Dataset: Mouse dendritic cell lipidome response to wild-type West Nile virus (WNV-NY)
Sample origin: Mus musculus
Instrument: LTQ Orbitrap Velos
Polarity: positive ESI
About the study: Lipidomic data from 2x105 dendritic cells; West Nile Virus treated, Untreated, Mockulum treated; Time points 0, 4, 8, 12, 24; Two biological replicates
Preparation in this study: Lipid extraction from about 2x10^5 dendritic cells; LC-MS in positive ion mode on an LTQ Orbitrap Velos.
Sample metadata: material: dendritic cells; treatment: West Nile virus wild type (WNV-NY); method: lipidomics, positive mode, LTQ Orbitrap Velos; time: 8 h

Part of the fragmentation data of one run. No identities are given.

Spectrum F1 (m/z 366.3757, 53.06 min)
349.390=148
347.384=33
331.386=94
311.307=26
306.315=32
296.352=175
268.309=198
265.214=154
254.298=201
240.278=173
212.227=251
198.186=245
184.138=169
177.222=24
170.216=74
165.202=34
151.142=31
139.168=27
109.148=40
102.136=1000
95.114=73

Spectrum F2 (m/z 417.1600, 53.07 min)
417.162=1000
387.151=67
361.099=245
353.188=11
331.088=43
305.036=50
279.116=11
271.207=10
229.004=85
223.054=10
215.145=10
215.085=20
210.993=33
199.047=13
189.165=9
181.036=17
165.032=120
159.022=10
147.118=49
147.022=115
117.011=441
105.034=9

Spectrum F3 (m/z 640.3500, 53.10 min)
584.257=1000
583.248=222
527.185=201
453.108=183
434.159=565
433.157=393
388.197=392
387.194=243
276.721=122
268.273=119
214.130=132
150.893=139
112.984=112

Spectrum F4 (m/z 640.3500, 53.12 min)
624.156=29
623.315=1000
621.888=61
610.453=13
605.592=35
595.212=11
586.809=12
585.296=11
584.283=304
583.417=98
582.173=16
577.568=35
567.324=12
552.353=19
535.510=15
493.676=11
434.208=144
433.167=122
388.149=40
387.165=32
377.046=12
311.207=12

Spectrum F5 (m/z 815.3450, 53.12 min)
703.355=13
566.171=11
455.865=12
272.193=11
219.176=117
195.037=893
186.081=12
185.078=74
184.075=1000
163.113=19
134.979=13
125.001=21
116.969=272

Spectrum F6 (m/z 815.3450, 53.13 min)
798.641=24
797.627=53
796.711=28
772.461=20
771.590=26
770.627=39
759.448=22
714.467=24
687.381=21
686.332=991
685.205=46
674.681=40
673.573=29
658.401=360
630.349=322
629.731=63
602.391=45
596.466=19
574.206=105
219.164=70
194.945=1000
184.020=161

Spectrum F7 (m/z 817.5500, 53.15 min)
800.578=11
799.763=12
790.755=10
744.564=24
688.411=280
687.546=57
686.198=10
676.827=12
660.447=12
633.423=15
632.349=1000
631.681=126
630.505=20
598.250=10
577.235=19
576.249=882
574.254=12
316.300=13
219.134=96
195.080=19
184.065=12

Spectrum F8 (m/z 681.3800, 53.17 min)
672.945=64
664.612=21
663.395=56
652.493=31
646.292=137
639.606=22
626.949=34
625.312=96
623.376=68
622.377=1000
621.451=122
592.463=27
583.537=34
535.515=20
475.428=19
473.375=18
453.515=33
339.359=24
297.306=16
222.220=19
219.158=40
199.075=19

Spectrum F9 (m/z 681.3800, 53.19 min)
672.612=29
664.447=40
663.665=39
658.345=26
646.535=73
635.219=24
634.299=20
627.152=20
625.444=75
623.295=68
622.351=1000
621.404=167
616.305=82
609.454=27
549.442=19
524.367=22
520.511=32
507.437=22
505.383=20
382.386=19
357.268=25
195.051=43

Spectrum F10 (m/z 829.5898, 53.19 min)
807.646=13
692.635=17
646.503=16
624.469=14
611.358=32
610.350=56
433.529=12
392.186=22
386.086=15
306.232=12
284.819=16
269.762=17
219.176=1000
207.877=14
196.226=16
184.075=121
135.899=13
111.933=13

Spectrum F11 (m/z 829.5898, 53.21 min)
812.570=54
811.756=116
811.104=72
797.745=19
786.621=22
784.559=17
773.292=38
772.056=32
770.514=112
769.496=126
688.658=30
611.489=89
610.459=61
504.109=32
410.466=16
392.265=60
356.242=25
349.143=17
219.895=24
219.108=1000
203.144=83
184.007=39

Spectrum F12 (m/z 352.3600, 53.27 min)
335.336=1000
334.407=58
317.284=565
310.365=20
296.333=49
282.349=65
254.275=75
219.271=20
212.186=64
205.200=26
198.176=48
184.146=50
181.170=24
177.221=24
170.199=49
163.123=21
156.194=26
135.092=19
128.041=30
125.134=27
111.081=23
109.146=19

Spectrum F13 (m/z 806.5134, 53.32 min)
806.513=1000
588.345=138
370.177=171
241.158=33
219.176=36
184.075=720
152.008=45
125.001=13

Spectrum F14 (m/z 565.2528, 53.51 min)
547.725=25
510.308=11
509.211=1000
453.244=60
377.182=15
335.245=151
327.381=21
282.270=10
281.306=43
279.160=42
271.203=101
241.167=35
223.119=11
215.192=34

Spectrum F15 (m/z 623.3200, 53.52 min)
623.322=1000
566.249=7
510.193=8
435.163=93
434.161=196
433.157=112
379.100=10
378.098=36
377.094=33
322.034=6
321.031=13
296.115=13
295.112=10
244.999=24
239.048=7
190.169=11
189.165=12
148.121=18
147.118=30

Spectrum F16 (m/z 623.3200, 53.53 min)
567.320=833
566.378=407
511.260=257
510.286=283
509.287=70
454.206=77
453.191=54
435.205=237
434.206=942
433.207=593
417.192=1000
378.157=149
377.126=155
361.129=141
352.256=71
336.207=87
335.253=52
321.166=62
296.146=52
295.109=57
272.237=64
244.830=69

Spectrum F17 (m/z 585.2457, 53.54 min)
568.820=22
568.143=1000
566.596=33
339.983=151
211.115=205

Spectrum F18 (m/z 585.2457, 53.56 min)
568.855=24
568.109=1000
566.664=43
565.740=18
339.965=189
211.129=202

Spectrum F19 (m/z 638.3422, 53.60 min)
628.412=38
582.250=1000
581.242=138
532.816=35
526.188=244
509.168=50
436.262=33
414.355=32
412.906=33
398.652=35
394.092=78
393.092=102
337.022=49
253.138=38
185.117=35
150.095=33
125.997=37
90.946=33

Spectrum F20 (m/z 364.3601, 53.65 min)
364.357=214
347.302=194
346.245=85
329.305=72
308.163=23
280.212=20
268.253=23
266.317=25
265.253=46
252.213=25
248.039=17
247.285=40
238.261=12
224.238=13
212.260=16
210.156=12
198.221=13
182.173=12
151.064=18
137.139=16
102.141=19
100.084=1000

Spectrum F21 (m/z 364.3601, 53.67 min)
364.363=227
347.299=181
346.171=113
329.376=83
308.221=22
294.286=24
280.209=24
266.326=54
265.293=29
263.254=13
248.043=13
247.194=44
238.227=16
217.256=12
212.115=15
168.201=11
165.114=14
151.143=19
149.107=15
109.120=16
100.076=1000
97.069=17

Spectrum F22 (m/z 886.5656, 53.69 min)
870.011=305
868.817=257
854.690=195
828.754=571
827.753=192
826.469=181
738.270=148
735.529=165
668.408=1000
644.497=156
630.405=178
626.737=150
607.347=228
603.106=244
574.832=158
538.288=152
522.450=143
485.332=217
472.983=125
380.417=143
369.259=149
283.101=135

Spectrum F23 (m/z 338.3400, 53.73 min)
322.193=33
321.305=1000
304.288=29
303.267=543
285.260=420
282.246=61
268.275=71
267.247=231
265.303=47
247.287=60
240.250=70
226.156=30
198.205=22
184.217=38
170.151=28
163.201=52
151.145=23
137.146=47
125.161=25
123.070=43
97.105=49
95.097=41

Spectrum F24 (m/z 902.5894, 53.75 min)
885.873=336
885.219=819
872.810=359
866.877=198
860.449=225
857.539=358
846.552=313
844.771=500
843.647=224
842.491=1000
815.710=274
782.941=988
770.454=531
716.629=207
685.756=281
663.448=218
661.870=195
631.701=356
621.301=788
603.698=685
553.392=246
316.047=237

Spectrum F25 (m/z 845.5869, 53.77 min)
586.846=11
521.847=11
470.233=18
452.223=17
364.190=81
351.746=11
346.179=81
308.128=13
264.273=11
219.176=1000
217.160=24
203.144=29
184.075=70
179.108=302
163.113=271
121.065=12

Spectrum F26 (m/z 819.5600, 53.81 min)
807.552=25
802.519=223
801.441=103
800.690=21
794.680=20
784.564=33
759.494=22
747.187=35
746.435=740
745.528=232
690.394=1000
689.368=339
688.581=109
678.700=40
634.422=99
602.464=43
577.257=31
472.315=20
383.933=20
337.147=32
219.044=29
183.982=64

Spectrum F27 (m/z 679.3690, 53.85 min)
662.690=545
661.526=333
643.484=256
637.669=178
634.629=227
623.544=445
621.342=251
611.292=156
609.205=290
607.531=139
573.556=120
521.462=146
519.536=222
509.338=278
477.358=174
407.141=156
369.454=203
353.186=254
287.166=137
286.300=277
185.091=252
184.104=1000

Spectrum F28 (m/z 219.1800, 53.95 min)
203.145=67
141.002=1000
105.046=102
95.050=77

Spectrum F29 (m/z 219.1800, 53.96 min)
203.840=77
203.221=179
201.147=508
183.135=49
175.122=146
173.047=76
163.138=437
158.998=86
149.193=223
147.030=57
141.934=57
140.986=1000
135.116=309
133.087=39
130.965=27
124.971=43
95.104=80
93.063=62

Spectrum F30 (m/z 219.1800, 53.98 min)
203.204=329
202.054=26
201.189=89
191.228=76
187.117=33
177.193=74
175.086=37
161.116=128
159.094=60
149.188=120
140.913=1000
121.095=40

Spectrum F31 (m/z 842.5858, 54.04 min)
825.418=114
824.632=1000
823.913=371
809.469=91
806.575=160
787.561=629
786.425=142
784.751=202
783.486=141
782.573=116
757.747=102
702.236=93
657.785=112
625.533=190
624.405=228
615.125=119
595.623=92
506.495=132
505.185=140
458.276=107
313.245=163
184.111=124

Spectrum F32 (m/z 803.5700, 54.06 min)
786.543=688
785.421=231
784.219=27
747.450=26
745.634=20
744.636=21
743.649=28
730.525=109
729.698=74
674.558=16
673.453=45
618.296=28
562.366=40
561.371=53
505.179=31
221.097=233
220.109=927
219.078=1000
205.092=16
204.171=48
203.137=47
184.067=15

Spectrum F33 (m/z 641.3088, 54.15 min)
624.373=1000
623.600=255
622.505=78
585.324=18
584.336=44
583.366=12
578.639=15
434.289=23
340.014=284
311.339=10
267.964=14
267.193=578
249.309=41
137.096=13

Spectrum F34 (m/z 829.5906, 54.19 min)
812.746=55
811.534=77
793.826=14
773.517=64
771.675=63
770.667=120
769.589=21
728.606=20
688.779=22
682.572=47
573.621=25
547.413=18
515.610=17
506.224=15
505.205=25
504.384=21
503.532=16
311.359=17
229.139=27
219.139=1000
203.172=58
184.045=31

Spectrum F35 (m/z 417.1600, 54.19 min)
417.162=915
387.152=47
361.099=290
331.088=59
305.036=86
271.207=15
229.004=178
223.054=31
215.145=22
215.085=36
210.993=72
199.047=34
189.165=18
181.036=36
165.032=250
161.134=13
159.022=34
147.118=151
147.022=243
117.011=1000
109.102=15
105.034=23

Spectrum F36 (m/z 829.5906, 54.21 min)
812.573=101
811.681=154
810.833=28
806.457=27
793.711=55
786.264=45
783.356=27
773.622=50
771.666=112
770.587=197
769.747=54
727.528=27
688.916=36
610.388=29
583.487=28
560.235=26
505.338=28
445.310=28
397.295=26
310.257=23
219.111=1000
203.160=55

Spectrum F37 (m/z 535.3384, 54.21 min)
493.198=19
479.274=286
423.211=1000
367.148=123

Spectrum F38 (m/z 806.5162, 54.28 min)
806.514=1000
588.346=137
370.177=178
241.158=33
219.176=36
195.038=6
184.075=304
152.008=47
146.983=5
125.001=6

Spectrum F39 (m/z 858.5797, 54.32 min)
847.052=134
841.762=373
840.836=476
832.234=137
823.577=339
803.395=264
802.684=1000
801.813=117
800.734=297
799.647=622
771.582=458
761.399=168
745.482=144
717.438=160
673.784=241
653.255=123
640.477=192
598.585=169
539.369=116
490.294=116
219.173=165
184.030=213

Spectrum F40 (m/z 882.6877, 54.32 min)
796.246=71
760.857=81
664.357=272
526.904=87
438.964=84
433.230=97
397.765=84
316.991=92
239.813=98
208.958=71
204.050=80
192.026=92
184.075=1000
179.049=89
132.134=73
97.993=77

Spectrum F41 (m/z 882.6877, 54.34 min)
870.986=210
865.972=188
864.754=228
847.540=115
826.625=198
825.592=133
822.541=137
796.529=201
795.608=121
772.703=126
771.432=123
755.589=142
665.443=397
664.519=1000
646.448=217
627.459=183
622.509=121
590.311=216
580.679=210
528.446=137
446.226=230
184.053=201

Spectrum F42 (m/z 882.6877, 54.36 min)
865.531=392
855.605=75
826.888=89
805.777=90
795.708=187
788.624=101
699.884=75
697.287=109
693.361=71
689.068=83
688.379=69
665.502=307
664.390=1000
647.520=163
627.690=122
621.649=89
616.253=94
609.653=121
590.332=267
446.257=84
434.355=80
184.076=71

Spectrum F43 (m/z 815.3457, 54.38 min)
798.704=55
797.971=127
797.214=77
772.590=26
771.590=61
770.629=421
759.808=82
755.781=78
686.419=32
674.707=91
673.778=65
657.661=29
656.932=46
630.651=520
621.575=53
597.594=59
596.548=131
552.475=91
219.243=102
194.989=1000
185.127=72
184.111=365

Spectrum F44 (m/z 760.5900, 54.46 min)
743.558=10
742.625=30
619.607=16
575.548=15
508.040=14
504.447=11
496.588=11
314.360=57
186.009=16
184.929=65
184.042=1000

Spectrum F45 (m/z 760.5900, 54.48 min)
743.570=21
742.421=24
704.371=16
522.459=12
508.103=22
496.413=11
315.247=13
314.347=65
186.090=12
184.976=27
183.961=1000

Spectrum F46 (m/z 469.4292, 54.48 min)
452.043=66
414.061=89
413.057=1000
387.100=83
329.175=478
239.048=474
227.049=177
226.896=58
214.013=65
194.866=69
193.024=66
169.077=100
154.126=67
109.102=93

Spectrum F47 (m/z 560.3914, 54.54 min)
543.501=1000
526.474=373
525.491=380
510.947=19
508.465=111
474.334=21
445.426=24
431.411=167
430.411=36
428.399=31
417.395=231
416.392=71
414.385=29
403.377=64
402.385=22
400.369=36
374.338=22
288.159=22
149.973=19
109.102=35
97.102=28
95.086=47

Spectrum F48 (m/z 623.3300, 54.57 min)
623.322=1000
435.163=399
434.161=791
433.158=477
379.100=59
378.097=125
377.095=107
322.035=59
321.031=73
296.115=41
295.112=44
280.120=29
247.004=44
246.003=57
244.999=242
240.051=36
239.049=48
223.054=38
190.169=42
189.165=49
148.121=153
147.118=269

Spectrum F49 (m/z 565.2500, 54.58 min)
565.252=941
509.189=1000
453.126=334
397.065=50
377.095=139
335.180=353
327.339=666
310.313=755
309.329=292
299.308=645
297.128=59
282.281=707
281.298=303
279.117=552
271.208=483
243.176=82
231.080=37
223.054=338
215.145=321
213.165=53
193.043=55
159.082=87

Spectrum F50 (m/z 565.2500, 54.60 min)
548.532=16
547.551=70
510.050=12
509.211=1000
453.110=71
335.166=167
327.340=78
310.287=40
309.341=239
299.299=64
282.297=39
281.296=194
279.101=55
271.196=94
243.174=14
241.162=32
215.109=45

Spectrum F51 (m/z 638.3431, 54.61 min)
582.250=1000
581.246=135
526.187=274
525.185=81
470.123=23
422.150=20
394.093=77
393.087=85
337.028=46
333.279=23
208.073=23
155.125=21
124.848=18
106.118=20

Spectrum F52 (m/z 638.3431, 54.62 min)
622.115=13
621.296=895
583.348=28
582.249=1000
581.411=220
526.281=41
525.156=13

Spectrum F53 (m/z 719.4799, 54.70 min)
710.541=29
702.520=116
701.543=142
674.573=26
663.372=186
657.599=69
655.141=25
621.577=32
617.582=59
610.457=27
587.456=63
578.651=1000
577.946=149
576.597=48
525.618=27
436.353=26
423.395=25
388.038=24
379.427=29
310.118=25
185.049=54
184.085=535

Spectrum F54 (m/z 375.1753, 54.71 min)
375.175=692
319.112=1000
263.049=411

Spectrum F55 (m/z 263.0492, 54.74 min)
245.183=1000
244.056=24
235.217=22
207.094=51
205.172=27
203.209=25
197.198=10
189.223=39
183.143=19
177.214=40
175.190=86
165.156=38
153.140=29
148.930=31
146.009=11
137.132=35
135.128=35
133.068=13
125.066=23
123.144=101
109.123=94
95.023=39

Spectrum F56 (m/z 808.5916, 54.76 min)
791.659=15
790.678=17
749.695=61
749.012=11
667.691=52
625.656=17
623.563=21
590.410=110
589.513=215
588.429=75
372.281=29
371.144=80
370.159=69
242.176=11
183.991=1000

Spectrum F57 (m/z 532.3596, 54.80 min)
532.360=87
487.301=449
431.238=1000
375.175=989
319.112=31

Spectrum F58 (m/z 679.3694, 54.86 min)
663.417=373
662.583=958
661.728=566
640.696=369
633.637=441
628.551=208
623.430=659
617.456=332
591.538=188
555.491=191
552.446=170
547.322=296
539.294=173
522.528=203
513.616=220
440.348=314
398.442=173
340.397=188
339.265=166
323.272=219
265.217=220
184.073=1000

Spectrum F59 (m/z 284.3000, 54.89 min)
267.261=1000
266.330=443
256.249=90
248.243=213
247.288=106
240.200=34
230.151=30
228.061=36
227.249=29
222.988=46
213.155=34
200.227=27
185.078=33
183.178=31
172.213=35
168.167=26
152.133=25
142.174=39
127.105=25
116.111=85
111.151=52
102.128=72

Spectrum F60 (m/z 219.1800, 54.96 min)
217.217=142
203.997=184
203.211=583
202.138=99
201.102=373
191.105=153
163.096=315
158.940=48
153.196=46
151.189=143
149.113=94
140.997=1000
135.060=352
123.104=115
119.108=70
97.127=130
93.123=106
89.035=116
57.035=81

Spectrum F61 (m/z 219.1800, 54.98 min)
204.106=50
201.899=28
201.177=257
191.121=122
163.143=233
161.806=31
161.196=48
160.070=24
156.017=30
149.195=103
142.036=54
141.065=1000
121.051=51
109.096=113
73.049=24

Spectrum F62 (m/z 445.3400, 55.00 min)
437.151=52
429.155=621
427.470=308
417.479=24
409.413=60
389.384=43
361.429=26
347.306=26
341.072=45
319.263=35
308.059=25
307.136=1000
305.191=190
289.073=564
287.105=371
177.125=31
167.083=32
148.945=119
141.066=422
139.034=667
99.034=93
83.060=105

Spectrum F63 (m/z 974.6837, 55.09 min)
956.828=58
938.724=25
918.811=15
916.745=17
912.770=13
892.573=18
889.808=28
845.398=22
828.385=21
801.677=17
760.558=19
758.625=24
695.318=18
623.377=13
622.756=15
621.433=604
509.193=23
409.695=12
355.919=10
355.212=22
354.404=1000
301.014=27
